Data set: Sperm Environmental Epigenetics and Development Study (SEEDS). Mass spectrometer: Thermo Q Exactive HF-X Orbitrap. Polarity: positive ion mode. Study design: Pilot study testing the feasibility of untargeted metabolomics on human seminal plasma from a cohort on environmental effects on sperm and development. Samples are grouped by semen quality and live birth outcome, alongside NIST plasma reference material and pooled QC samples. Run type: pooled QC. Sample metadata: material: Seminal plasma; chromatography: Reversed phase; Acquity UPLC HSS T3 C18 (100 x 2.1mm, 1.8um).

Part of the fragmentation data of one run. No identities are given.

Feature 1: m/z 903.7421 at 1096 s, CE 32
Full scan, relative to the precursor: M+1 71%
67.0547 [29]  69.0700 [36]  79.0537 [12]  81.0701 [45]  83.0850 [29]  86.0965 [100]  93.0696 [23]  95.0857 [47]  97.1006 [21]  107.0850 [16]  109.1012 [31]  111.1171 [10]  121.1008 [29]  123.1165 [13]  125.0003 [91]  135.1168 [27]  149.1328 [11]  184.0736 [999]  185.0761 [54]  265.2525 [18]  599.5065 [29]  601.5212 [25]  603.5362 [101]  604.5377 [35]  621.4874 [53]  623.5024 [39]  625.5223 [15]  903.7430 [584]

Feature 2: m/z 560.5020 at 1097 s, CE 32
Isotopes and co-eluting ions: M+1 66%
302.8033 [21]  560.5021 [999]

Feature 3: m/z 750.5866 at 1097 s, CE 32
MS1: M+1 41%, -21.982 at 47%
148.8226 [17]  184.0739 [58]  570.4929 [18]  750.5867 [999]

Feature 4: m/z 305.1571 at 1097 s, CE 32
51.9403 [95]  67.9350 [156]  68.9425 [28]  84.9378 [50]  90.9763 [19]  102.9485 [33]  184.8628 [31]  200.8591 [27]  201.8657 [171]  202.8733 [404]  203.8797 [144]  216.8903 [67]  217.8590 [41]  218.8682 [498]  219.8747 [199]  220.8839 [649]  221.8850 [64]  230.8682 [52]  232.8817 [34]  234.8997 [120]  236.8794 [22]  242.9054 [78]  272.9500 [28]  276.8527 [26]  277.8525 [23]  290.9627 [185]  291.9642 [25]  305.1580 [999]

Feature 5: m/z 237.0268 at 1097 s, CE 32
71.0495 [227]  73.0469 [140]  76.9324 [107]  82.9440 [79]  90.9759 [68]  91.0568 [59]  93.9345 [72]  94.9426 [96]  103.0743 [62]  106.9437 [463]  107.0515 [54]  108.9593 [999]  120.9578 [98]  122.9735 [79]  126.9685 [83]  148.9726 [111]  150.9894 [173]  158.9941 [61]  160.9749 [56]  161.0093 [87]  177.0045 [54]  189.0055 [58]  191.0194 [158]  204.9984 [81]  207.0666 [115]  209.0334 [133]  222.9545 [139]  223.0636 [708]

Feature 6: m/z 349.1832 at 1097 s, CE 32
80.9480 [10]  139.0151 [23]  200.8786 [52]  201.8835 [10]  216.8725 [49]  217.8799 [9]  218.8903 [52]  272.9822 [81]  302.9457 [56]  320.9592 [80]  349.1827 [999]

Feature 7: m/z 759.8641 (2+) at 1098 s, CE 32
125.0000 [54]  184.0735 [999]  185.0767 [145]  439.9142 [18]  596.9018 [11]  598.8909 [43]  599.8911 [15]  757.8669 [11]  759.8617 [12]

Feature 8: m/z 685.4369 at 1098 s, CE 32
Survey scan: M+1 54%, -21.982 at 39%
80.9485 [242]  149.0763 [250]  184.0735 [999]  334.9279 [331]

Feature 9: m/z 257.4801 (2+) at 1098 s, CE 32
67.9349 [116]  80.9479 [208]  125.0274 [356]  140.0674 [113]  146.9756 [102]  162.1252 [76]  166.9461 [147]  169.0868 [87]  180.9616 [725]  182.9410 [110]  194.9770 [426]  196.9565 [687]  197.9576 [162]  199.8791 [107]  202.8877 [406]  203.8812 [119]  210.9720 [999]  214.8767 [103]  216.8839 [119]  217.8820 [319]  218.8821 [397]  219.8795 [135]  224.9896 [250]  227.4526 [150]  228.9840 [131]  236.4558 [109]  242.9995 [163]  302.7872 [116]

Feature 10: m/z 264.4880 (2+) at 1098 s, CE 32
57.9350 [45]  74.9372 [54]  96.9373 [69]  114.9476 [40]  128.9638 [71]  146.9746 [178]  203.8799 [40]  208.8809 [48]  209.8788 [63]  210.8791 [74]  218.4492 [79]  218.9524 [41]  220.4443 [213]  220.9444 [72]  226.9559 [51]  227.4516 [999]  227.9515 [286]  229.4481 [105]  229.9510 [48]  234.4597 [415]  234.9587 [122]  236.4571 [387]  236.9560 [159]  241.8586 [50]  243.4651 [154]  243.9650 [41]  271.9064 [43]  289.9187 [146]

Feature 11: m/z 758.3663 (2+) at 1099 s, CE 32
124.9998 [51]  184.0735 [999]  184.1019 [22]  439.9129 [10]  594.8969 [20]  598.8925 [40]  599.8897 [11]  612.9033 [30]

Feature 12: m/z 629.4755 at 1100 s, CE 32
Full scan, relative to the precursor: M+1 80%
69.9372 [28]  80.9465 [21]  280.2573 [27]  331.1838 [71]  597.4499 [366]  629.4708 [999]

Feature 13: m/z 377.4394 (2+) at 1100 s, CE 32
202.8736 [121]  260.9314 [119]  266.9808 [74]  278.9430 [183]  296.9531 [225]  297.2401 [297]  298.9511 [91]  302.8045 [92]  312.3746 [112]  314.9660 [89]  316.9595 [161]  321.3797 [171]  328.4020 [182]  328.9026 [83]  331.4016 [111]  340.4042 [360]  340.9087 [145]  347.4108 [89]  347.9137 [95]  348.9135 [102]  349.3202 [100]  349.4088 [999]  349.9085 [500]  355.9192 [70]  356.4146 [246]  356.9195 [135]  358.4123 [166]  358.9143 [150]

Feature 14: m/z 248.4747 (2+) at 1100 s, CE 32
96.9375 [210]  99.0439 [208]  114.9495 [97]  115.0753 [142]  128.9640 [148]  146.9743 [439]  147.9893 [280]  152.9864 [111]  159.0651 [595]  186.0068 [194]  188.0219 [559]  189.0049 [201]  202.0338 [116]  208.8813 [140]  216.0239 [123]  220.4437 [436]  227.4520 [999]  227.9513 [312]  229.4492 [226]  233.1535 [286]  234.0292 [250]  234.4591 [134]  235.0181 [187]  236.4565 [353]  236.9575 [108]  242.0323 [99]  289.9175 [247]  302.8147 [126]

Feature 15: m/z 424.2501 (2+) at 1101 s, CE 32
86.0962 [266]  104.1062 [67]  124.9998 [74]  127.9082 [55]  140.4837 [55]  183.0298 [65]  184.0736 [999]  203.8806 [65]  208.8835 [62]  308.9480 [55]  411.8732 [61]  462.3354 [320]  463.3358 [77]

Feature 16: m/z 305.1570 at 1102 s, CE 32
51.9403 [88]  67.9350 [161]  68.9427 [25]  84.9377 [49]  102.9482 [34]  184.8621 [32]  185.8689 [22]  200.8597 [26]  201.8655 [169]  202.8731 [413]  203.8801 [140]  204.8805 [20]  216.8899 [62]  217.8558 [38]  218.8680 [502]  219.8751 [171]  220.8838 [648]  221.8852 [60]  230.8669 [46]  232.8828 [39]  234.8990 [95]  236.8778 [26]  242.9050 [82]  272.9517 [26]  276.8535 [24]  290.9621 [171]  291.9637 [22]  305.1576 [999]

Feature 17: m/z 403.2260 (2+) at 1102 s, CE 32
56.4784 [303]  67.0543 [480]  72.2938 [291]  79.0550 [422]  81.0702 [472]  93.0704 [604]  95.0857 [539]  105.0702 [319]  107.0860 [410]  117.0710 [382]  121.1017 [495]  133.1008 [300]  147.1174 [280]  155.9628 [393]  159.1163 [339]  184.0736 [999]  216.9547 [500]  229.9417 [731]  242.9762 [406]  266.2859 [558]  283.2653 [811]  306.9922 [562]  342.8902 [452]  360.9017 [527]  364.2600 [393]  387.2730 [523]  583.0801 [360]

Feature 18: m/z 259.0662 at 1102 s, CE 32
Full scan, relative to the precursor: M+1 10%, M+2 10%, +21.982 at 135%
51.9402 [29]  67.9351 [60]  83.9291 [19]  84.9375 [28]  102.9483 [26]  131.9503 [20]  141.8311 [16]  144.9609 [20]  157.0181 [19]  167.0183 [116]  170.1186 [35]  171.0140 [26]  183.0146 [53]  185.0299 [301]  197.0304 [160]  201.0252 [68]  201.8656 [72]  202.8748 [28]  203.8795 [42]  213.0292 [29]  215.0401 [999]  215.8825 [29]  218.8680 [188]  219.8759 [161]  220.8828 [47]  227.0490 [79]  231.0371 [61]  245.0509 [957]

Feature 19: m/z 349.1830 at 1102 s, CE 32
139.0150 [13]  200.8788 [60]  201.8861 [10]  216.8725 [45]  217.8774 [9]  218.8888 [46]  232.9059 [9]  272.9827 [63]  302.9470 [57]  303.9526 [10]  320.9596 [76]  349.1829 [999]

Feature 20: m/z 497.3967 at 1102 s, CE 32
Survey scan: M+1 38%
51.9400 [31]  140.9248 [28]  174.9362 [32]  203.8826 [43]  218.8652 [32]  289.9181 [48]  298.7966 [64]  301.7941 [52]  302.7860 [45]  303.8045 [47]  304.8053 [49]  314.8026 [31]  316.8087 [42]  320.7996 [37]  451.8965 [66]  454.8958 [255]  455.9045 [74]  465.2022 [37]  468.9072 [70]  469.9154 [68]  497.3982 [999]

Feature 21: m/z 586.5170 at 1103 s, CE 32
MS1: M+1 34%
65.1639 [31]  65.1724 [13]  90.0315 [6]  146.6170 [10]  544.8267 [6]  586.5175 [999]

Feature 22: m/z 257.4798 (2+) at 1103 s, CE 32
51.9398 [87]  67.9348 [127]  74.0967 [97]  125.0263 [314]  140.0680 [128]  144.9598 [84]  166.9469 [134]  168.9215 [93]  180.9608 [630]  182.9425 [98]  194.9781 [375]  196.9571 [607]  197.9574 [82]  199.8748 [102]  200.9000 [104]  202.8862 [456]  203.8839 [166]  210.9717 [999]  216.8802 [121]  217.8824 [259]  218.8811 [236]  219.8767 [131]  220.8865 [84]  224.9894 [227]  227.4536 [270]  227.9543 [91]  236.4579 [102]  243.0009 [143]

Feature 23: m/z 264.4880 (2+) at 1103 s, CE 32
57.9353 [48]  74.9378 [53]  96.9377 [103]  128.9646 [68]  135.9712 [34]  146.9740 [148]  201.8642 [38]  203.8799 [35]  209.8792 [54]  210.8813 [36]  218.4482 [89]  218.9498 [33]  220.4433 [199]  220.9469 [73]  226.9574 [40]  227.4514 [999]  227.9518 [275]  229.4492 [101]  229.9527 [35]  234.4588 [441]  234.9588 [173]  236.4568 [393]  236.9555 [122]  241.8611 [62]  243.4638 [165]  243.9645 [71]  271.9084 [46]  289.9159 [115]

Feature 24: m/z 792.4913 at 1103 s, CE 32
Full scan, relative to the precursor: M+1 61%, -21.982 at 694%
60.0812 [18]  86.0964 [123]  87.0998 [12]  104.1073 [23]  124.9375 [171]  125.0001 [89]  142.9480 [29]  146.9824 [15]  167.9796 [255]  168.0111 [14]  182.9796 [39]  184.0734 [999]  185.0766 [113]  185.9910 [61]  186.0761 [16]  226.0213 [32]  373.2088 [23]  651.5230 [13]  749.4642 [22]  792.4929 [270]

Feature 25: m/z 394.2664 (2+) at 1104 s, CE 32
57.0701 [73]  69.3121 [61]  86.0964 [196]  93.4413 [62]  95.0849 [80]  104.1068 [119]  167.5170 [58]  184.0733 [999]  211.1622 [71]  256.0047 [164]  267.9820 [69]  277.0129 [74]  293.1513 [116]  298.1351 [69]  300.6653 [90]  349.4081 [82]  368.7906 [120]  377.7939 [153]  378.2947 [93]  384.7664 [625]  385.2650 [220]  385.7629 [386]  386.7988 [203]  387.3064 [96]  400.7652 [86]  448.5257 [74]  524.2833 [94]

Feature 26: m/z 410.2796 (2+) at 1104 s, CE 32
57.0703 [37]  60.0813 [28]  67.0548 [28]  81.0701 [31]  86.0965 [136]  93.0700 [34]  104.1072 [45]  124.9995 [52]  184.0735 [999]  185.0763 [28]  256.0033 [32]  258.0025 [24]  259.0024 [90]  264.2688 [57]  280.1436 [24]  286.1442 [25]  293.1518 [223]  293.6532 [61]  294.1599 [134]  300.1584 [73]  384.7596 [195]  385.2617 [303]  385.7605 [461]  394.2666 [40]  394.7659 [119]  401.2755 [34]  401.7729 [81]  524.2778 [63]

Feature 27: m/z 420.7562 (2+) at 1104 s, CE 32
71.0734 [59]  71.0858 [73]  85.1016 [52]  86.0963 [522]  124.9997 [159]  149.0601 [58]  155.9624 [50]  157.0170 [50]  163.0155 [215]  170.9974 [46]  174.9906 [71]  181.0253 [48]  184.0732 [419]  189.0076 [134]  190.0052 [84]  211.0257 [59]  213.0444 [48]  214.0398 [57]  267.0897 [46]  298.3056 [46]  361.1808 [133]  362.1856 [133]  363.1826 [91]  364.1816 [223]  478.3282 [999]  479.3336 [186]  528.3469 [113]  529.3514 [48]

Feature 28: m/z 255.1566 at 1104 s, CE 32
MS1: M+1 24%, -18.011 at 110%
76.9328 [188]  84.9598 [75]  87.0805 [516]  98.9846 [102]  186.9380 [72]  196.9556 [88]  198.8821 [78]  199.8910 [66]  201.8477 [69]  208.9772 [137]  212.8793 [307]  214.8927 [75]  216.8909 [117]  227.0246 [128]  241.0400 [93]  255.1573 [999]

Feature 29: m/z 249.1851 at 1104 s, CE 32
81.1031 [10]  96.9382 [23]  114.9474 [12]  115.0758 [17]  116.9842 [13]  131.0008 [13]  145.9672 [14]  146.9741 [27]  147.9907 [31]  179.9241 [11]  189.0057 [28]  193.9937 [12]  203.0301 [14]  203.8818 [10]  217.0128 [19]  218.8687 [11]  220.9460 [21]  227.9524 [35]  233.1538 [93]  235.0135 [13]  236.9598 [18]  249.1861 [999]

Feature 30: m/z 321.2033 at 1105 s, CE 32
70.9420 [156]  72.9374 [94]  82.9433 [99]  84.9379 [156]  100.9541 [89]  163.0059 [84]  186.8626 [97]  188.8787 [367]  189.8858 [87]  200.8855 [105]  202.8832 [93]  203.8696 [83]  204.8718 [520]  205.8806 [178]  206.8889 [999]  218.8884 [197]  220.8715 [243]  221.8805 [164]  222.8828 [679]  232.8698 [129]  234.8850 [89]  246.8847 [133]  250.8792 [108]  288.9307 [166]  292.9503 [96]  306.9414 [848]  307.0160 [79]  307.9448 [93]
